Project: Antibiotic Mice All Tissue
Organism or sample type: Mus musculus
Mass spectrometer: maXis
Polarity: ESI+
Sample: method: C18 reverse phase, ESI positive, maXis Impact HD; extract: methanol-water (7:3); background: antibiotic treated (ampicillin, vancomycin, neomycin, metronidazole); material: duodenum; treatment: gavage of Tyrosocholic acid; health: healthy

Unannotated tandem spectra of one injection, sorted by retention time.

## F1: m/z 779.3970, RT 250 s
| m/z | Int. (%) |
| :-: | :-: |
| 480.276 | 100 |
| 482.279 | 49 |
| 481.279 | 45 |
| 462.266 | 24 |
| 498.287 | 20 |
| 499.280 | 19 |
| 463.268 | 14 |
| 500.298 | 11 |
| 355.265 | 11 |
| 483.279 | 10 |
| 126.023 | 10 |
| 518.298 | 7 |
| 484.264 | 6 |
| 517.287 | 6 |

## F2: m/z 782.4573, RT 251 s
| m/z | Int. (%) |
| :-: | :-: |
| 480.276 | 100 |
| 538.277 | 42 |
| 498.283 | 33 |
| 481.280 | 32 |
| 462.265 | 22 |
| 516.294 | 20 |
| 499.282 | 15 |
| 539.275 | 9 |
| 517.295 | 9 |
| 126.023 | 8 |
| 482.268 | 6 |
| 533.309 | 5 |
| 450.257 | 4 |
| 355.255 | 4 |

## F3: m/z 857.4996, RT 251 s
| m/z | Int. (%) |
| :-: | :-: |
| 480.279 | 100 |
| 481.276 | 28 |
| 462.265 | 24 |
| 454.271 | 21 |
| 498.294 | 17 |
| 516.294 | 17 |
| 599.850 | 16 |
| 463.271 | 16 |
| 482.290 | 13 |
| 455.275 | 9 |
| 480.199 | 8 |
| 600.364 | 7 |
| 215.138 | 7 |
| 185.134 | 6 |

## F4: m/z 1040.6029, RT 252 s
| m/z | Int. (%) |
| :-: | :-: |
| 480.280 | 100 |
| 498.282 | 46 |
| 1031.588 | 43 |
| 481.278 | 42 |
| 516.295 | 42 |
| 1032.597 | 34 |
| 538.279 | 31 |
| 462.262 | 22 |
| 499.295 | 14 |
| 539.292 | 12 |
| 1033.606 | 11 |
| 482.276 | 9 |
| 517.292 | 9 |
| 500.298 | 9 |

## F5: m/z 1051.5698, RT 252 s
| m/z | Int. (%) |
| :-: | :-: |
| 480.277 | 100 |
| 1031.593 | 28 |
| 481.274 | 24 |
| 1032.588 | 23 |
| 538.281 | 22 |
| 516.299 | 22 |
| 532.289 | 19 |
| 532.318 | 19 |
| 482.280 | 16 |
| 533.323 | 14 |
| 462.260 | 14 |
| 498.302 | 14 |
| 499.296 | 12 |
| 1034.602 | 10 |

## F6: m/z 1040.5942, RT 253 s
| m/z | Int. (%) |
| :-: | :-: |
| 480.274 | 100 |
| 1031.594 | 43 |
| 481.276 | 42 |
| 498.288 | 33 |
| 538.275 | 28 |
| 516.299 | 21 |
| 1032.590 | 20 |
| 532.298 | 18 |
| 1033.584 | 14 |
| 539.285 | 9 |
| 482.284 | 9 |
| 499.283 | 8 |
| 1013.569 | 8 |
| 500.287 | 7 |

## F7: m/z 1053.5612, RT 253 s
| m/z | Int. (%) |
| :-: | :-: |
| 480.278 | 100 |
| 538.273 | 37 |
| 498.282 | 30 |
| 1032.604 | 17 |
| 482.277 | 16 |
| 1031.582 | 15 |
| 481.275 | 13 |
| 516.295 | 12 |
| 462.269 | 12 |
| 539.281 | 11 |
| 1033.570 | 11 |
| 533.319 | 9 |
| 517.303 | 8 |
| 533.287 | 8 |

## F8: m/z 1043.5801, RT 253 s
| m/z | Int. (%) |
| :-: | :-: |
| 480.274 | 100 |
| 1031.593 | 34 |
| 532.299 | 33 |
| 516.299 | 32 |
| 481.279 | 31 |
| 1032.598 | 24 |
| 538.279 | 19 |
| 498.291 | 16 |
| 462.273 | 15 |
| 517.295 | 14 |
| 482.277 | 13 |
| 1033.571 | 12 |
| 540.288 | 10 |
| 1034.547 | 9 |

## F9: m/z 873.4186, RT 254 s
| m/z | Int. (%) |
| :-: | :-: |
| 572.217 | 100 |
| 501.180 | 77 |
| 388.096 | 58 |
| 643.254 | 55 |
| 573.219 | 31 |
| 473.187 | 26 |
| 502.186 | 19 |
| 644.256 | 19 |
| 480.271 | 17 |
| 462.261 | 14 |
| 86.097 | 12 |
| 756.339 | 11 |
| 256.165 | 11 |
| 231.056 | 10 |

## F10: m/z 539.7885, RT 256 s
| m/z | Int. (%) |
| :-: | :-: |
| 148.001 | 100 |
| 120.080 | 82 |
| 520.266 | 71 |
| 538.276 | 55 |
| 502.255 | 52 |
| 484.246 | 30 |
| 129.102 | 22 |
| 173.127 | 22 |
| 503.255 | 21 |
| 521.270 | 20 |
| 201.123 | 19 |
| 191.113 | 18 |
| 213.161 | 17 |
| 229.155 | 16 |

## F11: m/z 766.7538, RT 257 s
| m/z | Int. (%) |
| :-: | :-: |
| 594.652 | 100 |
| 594.985 | 70 |
| 595.325 | 61 |
| 480.278 | 54 |
| 462.255 | 28 |
| 237.138 | 25 |
| 478.259 | 25 |
| 481.268 | 22 |
| 496.276 | 21 |
| 463.264 | 18 |
| 595.647 | 18 |
| 126.023 | 14 |
| 129.102 | 13 |
| 511.802 | 13 |

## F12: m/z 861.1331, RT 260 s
| m/z | Int. (%) |
| :-: | :-: |
| 496.272 | 100 |
| 480.276 | 49 |
| 462.264 | 48 |
| 689.382 | 41 |
| 689.705 | 36 |
| 498.281 | 34 |
| 478.261 | 32 |
| 488.288 | 27 |
| 497.276 | 21 |
| 604.354 | 19 |
| 204.091 | 17 |
| 858.449 | 16 |
| 215.136 | 15 |
| 603.829 | 15 |

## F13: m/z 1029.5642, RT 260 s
| m/z | Int. (%) |
| :-: | :-: |
| 496.269 | 100 |
| 480.275 | 45 |
| 462.266 | 25 |
| 497.273 | 24 |
| 498.277 | 17 |
| 478.260 | 17 |
| 481.279 | 12 |
| 514.280 | 12 |
| 463.267 | 7 |
| 499.290 | 6 |
| 460.249 | 5 |

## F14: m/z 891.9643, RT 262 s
| m/z | Int. (%) |
| :-: | :-: |
| 496.269 | 100 |
| 659.335 | 43 |
| 763.651 | 33 |
| 497.273 | 30 |
| 478.258 | 28 |
| 462.262 | 27 |
| 480.271 | 26 |
| 763.397 | 25 |
| 263.137 | 23 |
| 126.021 | 22 |
| 498.277 | 14 |
| 888.441 | 13 |
| 232.137 | 13 |
| 460.253 | 13 |

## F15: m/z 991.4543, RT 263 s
| m/z | Int. (%) |
| :-: | :-: |
| 496.268 | 100 |
| 498.281 | 39 |
| 497.267 | 32 |
| 478.255 | 16 |
| 499.290 | 10 |
| 462.261 | 8 |
| 479.263 | 5 |
| 480.268 | 5 |
| 617.287 | 4 |

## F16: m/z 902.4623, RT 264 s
| m/z | Int. (%) |
| :-: | :-: |
| 357.209 | 100 |
| 358.211 | 17 |
| 462.268 | 17 |
| 464.284 | 11 |
| 226.119 | 8 |
| 498.288 | 8 |
| 496.273 | 7 |
| 480.278 | 7 |
| 215.136 | 7 |
| 359.213 | 7 |
| 470.287 | 6 |
| 617.300 | 5 |
| 478.264 | 5 |
| 460.243 | 4 |

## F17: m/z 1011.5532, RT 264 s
| m/z | Int. (%) |
| :-: | :-: |
| 462.263 | 100 |
| 498.285 | 93 |
| 480.275 | 89 |
| 496.271 | 68 |
| 464.279 | 63 |
| 478.260 | 38 |
| 516.297 | 33 |
| 514.280 | 27 |
| 463.268 | 20 |
| 481.277 | 20 |
| 460.250 | 20 |
| 497.273 | 19 |
| 499.286 | 17 |
| 465.284 | 13 |

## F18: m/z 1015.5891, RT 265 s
| m/z | Int. (%) |
| :-: | :-: |
| 462.264 | 100 |
| 480.274 | 72 |
| 498.285 | 62 |
| 463.268 | 32 |
| 516.296 | 27 |
| 481.277 | 20 |
| 464.273 | 16 |
| 499.289 | 16 |
| 337.249 | 9 |
| 517.298 | 7 |
| 500.284 | 6 |
| 482.279 | 6 |

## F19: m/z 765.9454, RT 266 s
| m/z | Int. (%) |
| :-: | :-: |
| 462.265 | 100 |
| 480.274 | 71 |
| 498.287 | 59 |
| 516.295 | 35 |
| 463.269 | 27 |
| 499.291 | 19 |
| 464.276 | 18 |
| 481.282 | 18 |
| 517.303 | 10 |
| 337.251 | 10 |
| 482.282 | 9 |
| 500.295 | 8 |
| 465.282 | 5 |

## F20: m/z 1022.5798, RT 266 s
| m/z | Int. (%) |
| :-: | :-: |
| 516.295 | 100 |
| 498.289 | 73 |
| 480.276 | 49 |
| 1015.591 | 42 |
| 462.267 | 36 |
| 517.295 | 33 |
| 499.295 | 30 |
| 1016.589 | 27 |
| 518.295 | 23 |
| 500.289 | 19 |
| 481.278 | 16 |
| 463.258 | 14 |
| 1017.598 | 11 |
| 482.269 | 9 |

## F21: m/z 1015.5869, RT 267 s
| m/z | Int. (%) |
| :-: | :-: |
| 462.264 | 100 |
| 498.286 | 68 |
| 480.275 | 55 |
| 463.266 | 32 |
| 516.297 | 30 |
| 499.292 | 21 |
| 481.278 | 19 |
| 464.275 | 10 |
| 517.300 | 10 |
| 337.245 | 6 |
| 482.284 | 5 |
| 483.285 | 4 |
| 500.278 | 4 |

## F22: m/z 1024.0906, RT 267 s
| m/z | Int. (%) |
| :-: | :-: |
| 498.284 | 100 |
| 516.298 | 99 |
| 480.272 | 91 |
| 462.261 | 69 |
| 499.292 | 41 |
| 1015.576 | 41 |
| 517.299 | 32 |
| 463.269 | 24 |
| 481.276 | 18 |
| 482.273 | 16 |
| 1016.585 | 15 |
| 518.294 | 15 |
| 1014.586 | 11 |
| 480.218 | 10 |

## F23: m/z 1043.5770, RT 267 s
| m/z | Int. (%) |
| :-: | :-: |
| 1031.590 | 100 |
| 1032.587 | 67 |
| 480.276 | 52 |
| 516.297 | 50 |
| 498.281 | 42 |
| 1033.588 | 37 |
| 499.287 | 31 |
| 538.271 | 26 |
| 462.265 | 22 |
| 481.278 | 15 |
| 533.326 | 14 |
| 1034.589 | 11 |
| 500.283 | 10 |
| 517.291 | 8 |

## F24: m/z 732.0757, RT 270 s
| m/z | Int. (%) |
| :-: | :-: |
| 244.127 | 100 |
| 245.132 | 15 |
| 462.264 | 12 |
| 515.247 | 8 |
| 315.161 | 7 |
| 227.148 | 7 |
| 228.104 | 7 |
| 540.321 | 6 |
| 148.081 | 6 |
| 200.176 | 6 |
| 554.249 | 6 |
| 299.134 | 6 |
| 351.125 | 6 |
| 498.229 | 6 |

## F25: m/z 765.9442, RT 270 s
| m/z | Int. (%) |
| :-: | :-: |
| 462.263 | 100 |
| 498.290 | 42 |
| 480.275 | 32 |
| 516.299 | 23 |
| 463.269 | 20 |
| 464.287 | 16 |
| 481.280 | 16 |
| 499.290 | 15 |
| 498.251 | 12 |
| 449.219 | 8 |
| 482.285 | 8 |
| 500.302 | 8 |
| 337.251 | 8 |
| 517.300 | 7 |

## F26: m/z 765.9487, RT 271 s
| m/z | Int. (%) |
| :-: | :-: |
| 462.270 | 100 |
| 480.283 | 75 |
| 516.296 | 52 |
| 498.292 | 51 |
| 463.267 | 48 |
| 480.235 | 32 |
| 464.278 | 28 |
| 337.251 | 22 |
| 481.303 | 21 |
| 481.283 | 21 |
| 499.298 | 20 |
| 517.317 | 18 |
| 516.232 | 13 |
| 500.292 | 11 |

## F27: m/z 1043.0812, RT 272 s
| m/z | Int. (%) |
| :-: | :-: |
| 1031.595 | 100 |
| 498.284 | 76 |
| 1032.587 | 55 |
| 516.296 | 53 |
| 1033.592 | 37 |
| 462.265 | 32 |
| 480.279 | 31 |
| 499.287 | 31 |
| 533.322 | 26 |
| 517.293 | 17 |
| 1034.597 | 17 |
| 538.274 | 15 |
| 539.279 | 15 |
| 463.266 | 12 |

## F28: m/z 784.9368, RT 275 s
| m/z | Int. (%) |
| :-: | :-: |
| 538.282 | 100 |
| 462.269 | 60 |
| 480.280 | 45 |
| 498.287 | 41 |
| 516.297 | 35 |
| 539.284 | 22 |
| 463.271 | 21 |
| 499.286 | 16 |
| 481.295 | 13 |
| 520.269 | 11 |
| 540.293 | 9 |
| 481.270 | 9 |
| 517.305 | 7 |
| 482.277 | 6 |

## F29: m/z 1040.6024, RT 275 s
| m/z | Int. (%) |
| :-: | :-: |
| 1031.588 | 100 |
| 1032.596 | 52 |
| 498.284 | 49 |
| 462.261 | 35 |
| 480.280 | 34 |
| 538.276 | 32 |
| 533.322 | 30 |
| 516.297 | 29 |
| 1033.600 | 26 |
| 499.291 | 23 |
| 517.301 | 15 |
| 463.279 | 13 |
| 1034.574 | 8 |
| 534.315 | 8 |

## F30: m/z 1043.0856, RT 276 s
| m/z | Int. (%) |
| :-: | :-: |
| 1031.591 | 100 |
| 516.300 | 80 |
| 498.289 | 68 |
| 1032.600 | 66 |
| 480.279 | 51 |
| 462.270 | 48 |
| 1033.605 | 36 |
| 533.328 | 29 |
| 499.291 | 27 |
| 463.271 | 25 |
| 538.277 | 20 |
| 517.304 | 19 |
| 534.331 | 17 |
| 1034.589 | 12 |

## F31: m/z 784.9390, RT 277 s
| m/z | Int. (%) |
| :-: | :-: |
| 538.279 | 100 |
| 462.268 | 73 |
| 498.286 | 49 |
| 480.279 | 45 |
| 539.280 | 26 |
| 516.299 | 21 |
| 463.272 | 15 |
| 337.254 | 14 |
| 520.275 | 12 |
| 481.278 | 9 |
| 539.226 | 6 |
| 517.302 | 6 |
| 499.278 | 6 |
| 540.287 | 6 |

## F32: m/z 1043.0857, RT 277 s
| m/z | Int. (%) |
| :-: | :-: |
| 1031.587 | 100 |
| 1032.590 | 85 |
| 498.286 | 73 |
| 516.298 | 68 |
| 533.330 | 51 |
| 1033.598 | 44 |
| 480.280 | 42 |
| 462.264 | 41 |
| 538.277 | 28 |
| 1034.595 | 21 |
| 517.296 | 21 |
| 481.287 | 20 |
| 463.273 | 18 |
| 534.326 | 15 |

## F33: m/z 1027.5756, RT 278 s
| m/z | Int. (%) |
| :-: | :-: |
| 498.287 | 100 |
| 516.298 | 88 |
| 480.277 | 47 |
| 462.266 | 45 |
| 499.289 | 14 |
| 517.302 | 12 |
| 481.281 | 9 |
| 463.266 | 8 |
| 1013.578 | 7 |
| 337.250 | 4 |
| 538.279 | 4 |

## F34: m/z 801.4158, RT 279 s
| m/z | Int. (%) |
| :-: | :-: |
| 462.264 | 100 |
| 480.278 | 44 |
| 498.288 | 39 |
| 463.274 | 24 |
| 499.288 | 21 |
| 337.249 | 15 |
| 464.258 | 13 |
| 538.290 | 13 |
| 481.288 | 12 |
| 516.295 | 11 |
| 244.099 | 9 |
| 338.248 | 8 |
| 517.241 | 8 |
| 203.101 | 8 |

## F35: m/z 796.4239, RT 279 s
| m/z | Int. (%) |
| :-: | :-: |
| 462.265 | 100 |
| 480.279 | 44 |
| 538.278 | 31 |
| 481.286 | 26 |
| 498.293 | 26 |
| 463.272 | 26 |
| 516.287 | 21 |
| 480.228 | 21 |
| 539.297 | 19 |
| 337.256 | 18 |
| 499.297 | 14 |
| 338.262 | 13 |
| 517.303 | 13 |
| 500.291 | 13 |

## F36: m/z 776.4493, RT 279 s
| m/z | Int. (%) |
| :-: | :-: |
| 462.267 | 100 |
| 480.279 | 57 |
| 498.287 | 57 |
| 463.271 | 28 |
| 516.299 | 28 |
| 499.292 | 21 |
| 481.281 | 19 |
| 337.252 | 11 |
| 464.264 | 8 |
| 517.302 | 8 |
| 500.299 | 5 |
| 482.272 | 5 |

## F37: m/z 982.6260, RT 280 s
| m/z | Int. (%) |
| :-: | :-: |
| 462.267 | 100 |
| 480.278 | 64 |
| 498.291 | 41 |
| 463.271 | 36 |
| 516.299 | 27 |
| 481.281 | 20 |
| 337.247 | 17 |
| 499.294 | 15 |
| 517.305 | 11 |
| 464.275 | 9 |
| 338.255 | 8 |
| 147.077 | 6 |
| 471.265 | 6 |
| 560.255 | 5 |

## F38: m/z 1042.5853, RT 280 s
| m/z | Int. (%) |
| :-: | :-: |
| 462.266 | 100 |
| 480.271 | 67 |
| 516.299 | 40 |
| 1031.604 | 37 |
| 463.270 | 30 |
| 498.285 | 30 |
| 538.282 | 24 |
| 1032.598 | 20 |
| 517.311 | 18 |
| 481.279 | 18 |
| 464.271 | 12 |
| 1033.597 | 11 |
| 499.292 | 10 |
| 208.058 | 8 |

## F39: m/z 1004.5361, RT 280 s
| m/z | Int. (%) |
| :-: | :-: |
| 462.267 | 100 |
| 480.276 | 65 |
| 498.284 | 47 |
| 463.268 | 41 |
| 516.297 | 31 |
| 538.280 | 29 |
| 337.250 | 24 |
| 464.268 | 16 |
| 540.282 | 15 |
| 539.304 | 12 |
| 463.235 | 9 |
| 501.228 | 9 |
| 517.306 | 9 |
| 482.283 | 8 |

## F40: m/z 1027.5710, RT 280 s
| m/z | Int. (%) |
| :-: | :-: |
| 462.267 | 100 |
| 498.289 | 91 |
| 480.278 | 89 |
| 516.295 | 85 |
| 499.295 | 26 |
| 337.251 | 20 |
| 463.264 | 20 |
| 538.284 | 13 |
| 481.279 | 13 |
| 517.298 | 13 |
| 1013.575 | 8 |
| 464.270 | 8 |
| 533.316 | 8 |
| 498.216 | 7 |

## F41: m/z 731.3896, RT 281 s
| m/z | Int. (%) |
| :-: | :-: |
| 263.138 | 100 |
| 462.268 | 19 |
| 264.141 | 16 |
| 337.254 | 8 |
| 463.263 | 5 |
| 480.276 | 5 |
| 219.078 | 5 |
| 376.224 | 5 |
| 290.117 | 4 |
| 129.103 | 4 |

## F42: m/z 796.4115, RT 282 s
| m/z | Int. (%) |
| :-: | :-: |
| 462.266 | 100 |
| 337.251 | 30 |
| 480.274 | 26 |
| 463.265 | 24 |
| 263.138 | 18 |
| 387.207 | 18 |
| 538.283 | 13 |
| 499.289 | 13 |
| 464.256 | 12 |
| 536.261 | 11 |
| 539.286 | 11 |
| 359.215 | 10 |
| 498.295 | 9 |
| 147.072 | 9 |

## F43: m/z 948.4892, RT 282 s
| m/z | Int. (%) |
| :-: | :-: |
| 462.268 | 100 |
| 480.279 | 78 |
| 948.481 | 39 |
| 463.267 | 27 |
| 464.275 | 25 |
| 498.293 | 19 |
| 481.271 | 18 |
| 538.277 | 17 |
| 337.248 | 15 |
| 462.225 | 14 |
| 516.295 | 10 |
| 500.291 | 9 |
| 482.283 | 9 |
| 520.254 | 9 |

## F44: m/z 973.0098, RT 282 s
| m/z | Int. (%) |
| :-: | :-: |
| 462.265 | 100 |
| 480.275 | 52 |
| 463.264 | 26 |
| 498.284 | 22 |
| 337.251 | 17 |
| 464.272 | 16 |
| 538.281 | 11 |
| 338.254 | 11 |
| 499.298 | 10 |
| 260.136 | 9 |
| 462.118 | 8 |
| 560.261 | 8 |
| 724.932 | 8 |
| 364.169 | 8 |

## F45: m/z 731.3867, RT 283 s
| m/z | Int. (%) |
| :-: | :-: |
| 263.139 | 100 |
| 462.267 | 29 |
| 264.143 | 19 |
| 215.136 | 14 |
| 337.253 | 13 |
| 338.249 | 12 |
| 463.270 | 12 |
| 173.131 | 12 |
| 228.136 | 11 |
| 385.250 | 10 |
| 187.110 | 10 |
| 480.280 | 9 |
| 357.185 | 8 |
| 557.281 | 8 |

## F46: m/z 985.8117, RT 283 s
| m/z | Int. (%) |
| :-: | :-: |
| 462.265 | 100 |
| 480.279 | 42 |
| 498.285 | 28 |
| 463.271 | 15 |
| 337.250 | 12 |
| 481.280 | 10 |
| 244.132 | 10 |
| 263.130 | 9 |
| 538.277 | 9 |
| 520.266 | 9 |
| 316.177 | 8 |
| 643.987 | 8 |
| 536.279 | 7 |
| 229.157 | 7 |

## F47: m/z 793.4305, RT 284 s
| m/z | Int. (%) |
| :-: | :-: |
| 227.173 | 100 |
| 326.242 | 72 |
| 425.309 | 39 |
| 588.374 | 39 |
| 199.178 | 33 |
| 462.269 | 30 |
| 228.174 | 21 |
| 489.301 | 20 |
| 475.290 | 17 |
| 480.274 | 16 |
| 337.254 | 15 |
| 120.082 | 15 |
| 538.280 | 13 |
| 426.309 | 13 |

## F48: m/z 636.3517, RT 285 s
| m/z | Int. (%) |
| :-: | :-: |
| 200.138 | 100 |
| 486.290 | 34 |
| 228.135 | 25 |
| 480.280 | 18 |
| 186.126 | 16 |
| 143.117 | 16 |
| 229.132 | 15 |
| 129.101 | 15 |
| 86.095 | 12 |
| 260.192 | 12 |
| 155.114 | 11 |
| 217.129 | 11 |
| 173.128 | 10 |
| 376.187 | 10 |

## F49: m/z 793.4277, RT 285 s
| m/z | Int. (%) |
| :-: | :-: |
| 227.172 | 100 |
| 326.241 | 84 |
| 425.309 | 64 |
| 462.263 | 50 |
| 588.374 | 44 |
| 199.179 | 37 |
| 327.244 | 29 |
| 489.304 | 28 |
| 480.272 | 24 |
| 560.374 | 22 |
| 463.268 | 20 |
| 426.320 | 16 |
| 228.177 | 15 |
| 199.143 | 14 |

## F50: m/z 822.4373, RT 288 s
| m/z | Int. (%) |
| :-: | :-: |
| 822.435 | 100 |
| 652.332 | 56 |
| 562.299 | 24 |
| 653.333 | 22 |
| 691.342 | 19 |
| 563.299 | 8 |
| 654.334 | 8 |
| 521.243 | 7 |
| 692.341 | 7 |
| 415.228 | 6 |
| 129.101 | 5 |
| 462.263 | 5 |
| 408.208 | 4 |
| 804.434 | 4 |

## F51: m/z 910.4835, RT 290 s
| m/z | Int. (%) |
| :-: | :-: |
| 429.270 | 100 |
| 430.275 | 28 |
| 245.183 | 24 |
| 462.264 | 16 |
| 280.159 | 15 |
| 910.481 | 11 |
| 522.322 | 11 |
| 480.279 | 10 |
| 520.307 | 10 |
| 377.286 | 9 |
| 502.299 | 9 |
| 476.274 | 9 |
| 302.092 | 8 |
| 576.330 | 7 |

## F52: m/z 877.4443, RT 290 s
| m/z | Int. (%) |
| :-: | :-: |
| 401.165 | 100 |
| 445.239 | 94 |
| 374.206 | 79 |
| 500.232 | 69 |
| 285.153 | 59 |
| 796.904 | 53 |
| 797.403 | 42 |
| 317.179 | 39 |
| 747.370 | 36 |
| 747.869 | 34 |
| 260.159 | 28 |
| 832.414 | 25 |
| 330.124 | 23 |
| 558.323 | 23 |

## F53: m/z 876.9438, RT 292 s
| m/z | Int. (%) |
| :-: | :-: |
| 401.165 | 100 |
| 374.204 | 92 |
| 445.238 | 70 |
| 161.090 | 58 |
| 500.240 | 52 |
| 446.236 | 36 |
| 285.153 | 36 |
| 330.127 | 29 |
| 747.377 | 29 |
| 501.244 | 27 |
| 317.181 | 27 |
| 214.116 | 25 |
| 356.202 | 24 |
| 257.158 | 23 |

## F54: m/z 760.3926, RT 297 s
| m/z | Int. (%) |
| :-: | :-: |
| 204.095 | 100 |
| 133.060 | 74 |
| 243.134 | 46 |
| 186.085 | 43 |
| 317.178 | 42 |
| 104.053 | 36 |
| 260.161 | 28 |
| 333.139 | 25 |
| 299.171 | 22 |
| 698.357 | 21 |
| 446.219 | 21 |
| 316.163 | 20 |
| 187.071 | 17 |
| 583.263 | 15 |

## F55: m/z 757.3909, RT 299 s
| m/z | Int. (%) |
| :-: | :-: |
| 464.282 | 100 |
| 482.295 | 45 |
| 522.278 | 30 |
| 465.286 | 27 |
| 504.268 | 16 |
| 480.273 | 14 |
| 462.263 | 13 |
| 204.094 | 13 |
| 483.296 | 8 |
| 86.097 | 7 |
| 481.272 | 7 |
| 133.061 | 7 |
| 500.305 | 7 |
| 463.276 | 6 |

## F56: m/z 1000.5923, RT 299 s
| m/z | Int. (%) |
| :-: | :-: |
| 482.294 | 100 |
| 464.282 | 90 |
| 500.304 | 35 |
| 483.296 | 26 |
| 465.286 | 26 |
| 1000.603 | 25 |
| 501.307 | 14 |
| 484.297 | 8 |
| 466.284 | 7 |
| 981.587 | 7 |
| 502.310 | 4 |

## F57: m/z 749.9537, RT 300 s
| m/z | Int. (%) |
| :-: | :-: |
| 464.282 | 100 |
| 482.293 | 30 |
| 465.286 | 29 |
| 466.282 | 10 |
| 483.296 | 9 |
| 500.305 | 4 |
| 484.296 | 4 |

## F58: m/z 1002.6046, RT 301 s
| m/z | Int. (%) |
| :-: | :-: |
| 464.281 | 100 |
| 482.291 | 36 |
| 465.284 | 31 |
| 483.296 | 11 |
| 466.281 | 9 |
| 500.303 | 9 |
| 484.295 | 4 |

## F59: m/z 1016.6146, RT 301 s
| m/z | Int. (%) |
| :-: | :-: |
| 464.283 | 100 |
| 482.295 | 48 |
| 465.285 | 32 |
| 522.282 | 20 |
| 500.307 | 16 |
| 480.275 | 15 |
| 483.297 | 13 |
| 517.328 | 12 |
| 462.263 | 10 |
| 466.283 | 10 |
| 498.287 | 9 |
| 484.294 | 6 |
| 516.297 | 6 |
| 999.591 | 6 |

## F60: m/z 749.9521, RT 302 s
| m/z | Int. (%) |
| :-: | :-: |
| 464.282 | 100 |
| 465.286 | 33 |
| 482.293 | 32 |
| 483.296 | 9 |
| 466.284 | 9 |
| 500.305 | 7 |
